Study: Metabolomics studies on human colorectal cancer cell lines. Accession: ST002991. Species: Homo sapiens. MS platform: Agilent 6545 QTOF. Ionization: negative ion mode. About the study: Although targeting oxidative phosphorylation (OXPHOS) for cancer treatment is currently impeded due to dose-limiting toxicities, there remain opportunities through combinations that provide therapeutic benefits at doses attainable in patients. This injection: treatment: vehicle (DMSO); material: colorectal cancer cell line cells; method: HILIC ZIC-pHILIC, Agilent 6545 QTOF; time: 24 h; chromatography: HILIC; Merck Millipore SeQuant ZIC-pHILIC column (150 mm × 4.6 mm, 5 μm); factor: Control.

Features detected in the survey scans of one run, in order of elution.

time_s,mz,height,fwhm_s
206,388.178,3.3e3,8
206,326.207,2.9e3,26
206,814.664,2.8e3,21
206,305.268,2.6e3,4
206,183.012,2.3e3,3
206,796.657,2.3e3,15
206,606.614,2.1e3,3
206,779.564,8.4e3,40
206,798.642,8.2e3,41
206,823.579,7.3e3,48
206,805.567,7.0e3,33
206,474.308,4.7e3,29
206,753.552,4.2e3,39
206,301.235,3.4e3,32
206,256.254,3.3e3,26
206,144.992,3.3e3,23
206,859.646,2.9e3,18
206,356.261,2.5e3,14
206,688.522,2.4e3,3
207,875.669,8.5e3,50
207,555.271,4.8e3,32
207,831.591,4.7e3,41
207,282.271,4.4e3,34
207,686.508,4.0e3,12
207,824.572,3.3e3,5
207,755.567,3.3e3,36
207,327.181,2.6e3,11
207,285.241,2.6e3,17
208,303.232,1.0e4,37
208,326.187,5.3e3,40
208,781.565,5.2e3,53
208,800.654,4.8e3,34
208,265.166,4.3e3,18
208,370.277,3.9e3,41
208,340.202,3.7e3,56
208,367.284,3.5e3,32
208,732.551,3.1e3,15
208,112.999,2.6e3,16
208,279.252,2.4e3,15
208,902.640,2.4e3,6
208,284.267,8.6e3,40
208,809.513,5.8e3,28
208,309.279,5.3e3,36
208,253.235,5.2e3,35
208,112.986,4.9e3,21
208,851.597,3.2e3,27
208,813.659,2.8e3,26
208,635.505,2.5e3,7
208,146.039,2.5e3,5
208,283.205,2.3e3,20
209,315.136,7.8e3,24
209,315.156,4.7e3,11
209,877.615,4.4e3,39
209,361.258,4.4e3,49
209,600.501,4.1e3,53
209,711.621,2.7e3,33
209,686.468,2.5e3,3
210,832.504,5.0e3,24
210,712.506,4.3e3,8
210,534.558,3.5e3,39
210,312.191,3.4e3,19
210,241.216,2.7e3,11
210,207.156,2.7e3,11
210,271.227,2.6e3,31
210,339.251,7.2e3,34
210,328.234,6.0e3,39
210,279.232,4.7e3,39
210,473.423,4.3e3,4
210,783.647,2.7e3,9
210,269.247,2.6e3,21
210,509.285,2.3e3,11
210,475.286,2.2e3,5
211,388.155,6.7e3,39
211,267.179,5.3e3,47
211,650.636,4.5e3,30
211,178.099,2.8e3,9
212,279.179,6.7e3,28
212,429.354,5.5e3,39
212,207.139,5.5e3,23
212,227.201,5.0e3,21
212,250.976,2.8e3,3
212,618.480,2.7e3,32
212,298.156,2.3e3,13
212,227.218,2.3e3,9
212,873.642,9.8e3,14
212,312.172,6.0e3,40
212,181.005,4.8e3,93
212,341.228,2.8e3,20
212,590.620,2.4e3,10
212,356.259,2.3e3,8
213,712.518,3.7e3,10
213,782.565,2.9e3,16
214,277.143,6.7e3,20
214,301.215,5.1e3,34
214,313.224,3.8e3,14
214,277.164,3.2e3,17
214,401.251,3.1e3,6
214,642.483,2.8e3,24
214,644.984,2.6e3,13
214,267.159,1.0e4,49
